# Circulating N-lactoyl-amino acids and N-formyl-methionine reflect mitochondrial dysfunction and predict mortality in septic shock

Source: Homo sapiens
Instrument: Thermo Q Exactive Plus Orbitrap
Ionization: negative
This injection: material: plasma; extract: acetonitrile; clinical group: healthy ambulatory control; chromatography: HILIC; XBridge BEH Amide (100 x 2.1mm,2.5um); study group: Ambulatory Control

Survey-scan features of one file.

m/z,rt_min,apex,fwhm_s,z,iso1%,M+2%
110.045,5.17,2.8e5,12,-,-,-
104.062,5.17,2.8e5,13,-,-,-
81.035,5.17,2.7e5,13,-,-,-
405.177,5.17,2.3e5,8,-,-,-
370.156,5.17,2.3e5,9,-,-,-
227.079,5.17,2.2e5,13,-,-,-
565.301,5.17,2.1e5,12,-,-,-
133.014,5.17,1.9e5,15,-,-,-
321.080,5.17,1.7e5,15,-,-,-
201.038,5.17,1.5e5,8,-,-,-
151.059,5.17,1.4e5,9,-,-,-
134.036,5.17,1.3e5,8,-,-,-
130.041,5.17,1.2e5,8,-,-,-
171.028,5.17,1.2e5,7,-,-,-
303.112,5.17,9.4e4,8,-,-,-
178.072,5.17,8.4e4,6,-,-,-
227.087,5.19,7.7e5,12,-,-,-
225.062,5.19,7.2e5,13,-,-,-
378.151,5.19,7.0e5,15,-,-,-
315.093,5.19,6.7e5,8,-,-,-
215.042,5.19,5.8e5,15,-,-,-
409.695,5.19,5.8e5,5,-,-,-
319.663,5.19,5.8e5,6,-,-,-
553.189,5.19,5.6e5,10,-,-,-
282.084,5.19,5.1e5,9,-,-,-
231.082,5.19,4.4e5,13,-,-,-
99.045,5.19,4.3e5,13,-,-,-
412.705,5.19,4.0e5,5,-,-,-
77.016,5.19,3.8e5,12,-,-,-
261.059,5.19,3.5e5,13,-,-,-
411.697,5.19,3.1e5,5,-,-,-
127.001,5.19,3.1e5,14,-,-,-
94.039,5.19,3.0e5,13,-,-,-
425.141,5.19,2.6e5,5,-,-,-
120.045,5.19,2.4e5,14,-,-,-
401.076,5.19,2.0e5,12,-,-,-
153.059,5.19,2.0e5,9,-,-,-
267.079,5.19,2.0e5,13,-,-,-
86.052,5.19,2.0e5,12,-,-,-
307.084,5.19,1.8e5,9,-,-,-
207.051,5.19,1.7e5,11,-,-,-
111.009,5.19,1.7e5,19,-,-,-
152.056,5.19,1.5e5,12,-,-,-
171.041,5.19,1.3e5,7,-,-,-
86.001,5.19,1.1e5,8,-,-,-
157.037,5.19,1.0e5,10,-,-,-
117.019,5.21,6.0e5,14,-,-,-
215.137,5.21,5.4e5,15,-,-,-
221.042,5.21,4.9e5,14,-,-,-
559.209,5.21,3.8e5,9,-,-,-
253.057,5.21,3.8e5,14,-,-,-
221.162,5.21,3.3e5,6,-,-,-
156.027,5.21,3.1e5,13,-,-,-
215.068,5.21,2.8e5,15,-,-,-
237.092,5.21,2.4e5,13,-,-,-
329.109,5.21,2.2e5,7,-,-,-
371.126,5.21,2.0e5,12,-,-,-
552.192,5.21,1.8e5,12,-,-,-
217.136,5.21,1.7e5,14,-,-,-
148.040,5.21,1.6e5,6,-,-,-
243.124,5.21,1.6e5,11,-,-,-
204.051,5.21,1.3e5,12,-,-,-
175.025,5.21,9.1e4,11,-,-,-
130.051,5.23,2.6e5,16,-,-,-
193.072,5.23,2.0e5,5,-,-,-
377.146,5.23,1.3e5,15,-,-,-
162.041,5.23,1.3e5,9,-,-,-
125.036,5.23,1.1e5,5,-,-,-
116.026,5.23,1.1e5,9,-,-,-
267.110,5.25,6.8e5,4,-,-,-
342.119,5.25,5.7e5,5,1,29,-
271.006,5.25,4.8e5,4,-,-,-
348.141,5.25,3.2e5,11,-,-,-
112.999,5.25,2.7e5,5,-,-,-
353.105,5.25,2.4e5,6,-,-,-
125.018,5.25,2.2e5,6,-,-,-
275.054,5.25,2.0e5,6,-,-,-
117.929,5.25,1.7e5,19,-,-,-
195.089,5.25,1.5e5,5,-,-,-
157.123,5.25,1.3e5,35,-,-,-
347.085,5.27,6.8e5,7,1,17,-
158.082,5.27,5.5e5,5,-,-,-
145.014,5.27,5.4e5,6,-,-,-
200.986,5.27,4.1e5,5,-,-,-
278.981,5.27,4.0e5,4,-,-,-
168.981,5.27,3.9e5,6,-,-,-
372.042,5.27,3.5e5,4,-,-,-
278.070,5.27,3.3e5,5,-,-,-
737.052,5.27,3.3e5,6,-,-,-
245.043,5.27,3.3e5,4,-,-,-
191.020,5.27,2.9e5,13,-,-,-
87.020,5.27,2.9e5,5,-,-,-
345.069,5.27,2.8e5,4,-,-,-
96.960,5.27,2.8e5,7,-,-,-
160.089,5.27,2.6e5,5,-,-,-
285.002,5.27,2.3e5,4,-,-,-
343.995,5.27,1.8e5,4,-,-,-
140.010,5.27,1.5e5,5,-,-,-
156.013,5.27,1.5e5,100,-,-,-
97.005,5.27,1.5e5,5,-,-,-
88.988,5.27,1.2e5,4,-,-,-
182.113,5.27,1.2e5,8,-,-,-
172.025,5.27,1.2e5,6,-,-,-
225.088,5.27,8.6e4,18,-,-,-
90.010,5.27,7.6e4,30,-,-,-
292.036,5.27,6.6e4,5,-,-,-
149.052,5.27,5.4e4,9,-,-,-
124.015,5.29,7.0e5,6,-,-,-
266.946,5.29,6.6e5,6,1,10,-
334.042,5.29,5.1e5,5,-,-,-
122.000,5.29,4.4e5,5,-,-,-
187.098,5.29,4.2e5,7,-,-,-
446.153,5.29,2.7e5,5,-,-,-
81.009,5.29,8.9e4,5,-,-,-
314.102,5.29,8.9e4,5,-,-,-
230.017,5.29,7.7e4,6,-,-,-
199.170,5.29,5.2e4,12,-,-,-
128.072,5.29,5.2e4,14,-,-,-
241.108,5.29,4.8e4,5,-,-,-
167.027,5.31,7.5e5,8,-,-,-
525.059,5.31,2.4e5,5,-,-,-
209.067,5.31,2.3e5,6,-,-,-
693.088,5.31,1.5e5,5,-,-,-
503.078,5.31,1.5e5,5,-,-,-
126.905,5.31,9.3e4,13,-,-,-
250.982,5.31,6.2e4,5,-,-,-
202.998,5.31,5.7e4,6,-,-,-
136.991,5.31,3.4e4,9,-,-,-
189.003,5.33,5.6e5,8,-,-,-
194.906,5.33,1.6e5,5,-,-,-
548.044,5.33,1.1e5,5,-,-,-
293.114,5.33,8.2e4,5,-,-,-
283.030,5.33,7.6e4,7,-,-,-
294.066,5.33,7.4e4,5,-,-,-
129.092,5.33,6.9e4,27,-,-,-
82.030,5.33,3.4e4,6,-,-,-
373.005,5.35,5.9e5,4,-,-,-
329.099,5.35,4.9e5,8,-,-,-
134.895,5.35,3.5e5,7,-,-,-
224.980,5.35,2.9e5,4,-,-,-
337.095,5.35,2.9e5,5,-,-,-
160.062,5.35,2.5e5,9,-,-,-
322.083,5.35,2.2e5,7,-,-,-
112.986,5.35,1.9e5,9,-,-,-
283.264,5.35,8.5e4,12,-,-,-
215.092,5.35,7.2e4,5,-,-,-
106.041,5.35,4.7e4,10,-,-,-
137.024,5.35,4.2e4,10,-,-,-
379.146,5.37,5.6e5,5,-,-,-
372.130,5.37,4.9e5,5,-,-,-
366.109,5.37,4.8e5,5,-,-,-
155.046,5.37,4.4e5,6,-,-,-
157.062,5.37,3.5e5,5,-,-,-
264.998,5.37,2.1e5,4,-,-,-
315.093,5.37,2.0e5,4,-,-,-
321.113,5.37,1.6e5,4,-,-,-
302.954,5.37,1.3e5,4,-,-,-
236.861,5.39,3.2e5,5,-,-,-
141.067,5.39,1.5e5,6,-,-,-
220.887,5.39,6.1e4,5,-,-,-
115.051,5.39,3.6e4,7,-,-,-
183.060,5.42,9.4e4,6,-,-,-
95.986,5.42,8.9e4,7,-,-,-
546.823,5.42,5.8e4,6,-,-,-
72.970,5.42,5.1e4,5,-,-,-
492.837,5.42,4.4e4,5,-,-,-
84.029,5.42,3.6e4,11,-,-,-
181.072,5.44,1.6e5,7,-,-,-
214.049,5.44,1.3e5,13,-,-,-
200.033,5.44,1.2e5,5,-,-,-
134.943,5.44,9.2e4,6,-,-,-
123.009,5.44,8.5e4,16,-,-,-
118.051,5.44,5.9e4,6,-,-,-
130.041,5.44,3.5e4,7,-,-,-
127.051,5.44,3.0e4,9,-,-,-
337.054,5.45,5.4e5,6,1,12,-
187.001,5.45,4.4e5,13,-,-,-
289.033,5.45,3.8e5,6,-,-,-
343.074,5.45,3.7e5,6,-,-,-
244.113,5.45,1.7e5,8,-,-,-
156.974,5.45,1.6e5,10,-,-,-
435.031,5.45,1.0e5,7,-,-,-
283.053,5.45,1.0e5,7,-,-,-
217.012,5.45,1.0e5,13,-,-,-
233.007,5.45,9.9e4,6,-,-,-
168.991,5.45,9.8e4,7,-,-,-
441.052,5.45,9.5e4,6,-,-,-
247.023,5.45,9.3e4,6,-,-,-
338.969,5.45,7.1e4,9,-,-,-
267.091,5.45,6.3e4,6,-,-,-
391.021,5.45,3.9e4,9,-,-,-
490.857,5.47,5.7e5,15,1,14,33
336.971,5.47,5.1e5,9,-,-,-
132.946,5.47,4.8e5,14,-,-,-
238.994,5.47,4.3e5,9,-,-,-
434.948,5.47,4.1e5,7,-,-,-
296.901,5.47,4.0e5,16,-,-,-
277.033,5.47,2.7e5,7,-,-,-
190.011,5.47,2.4e5,13,-,-,-
237.953,5.47,2.2e5,12,-,-,-
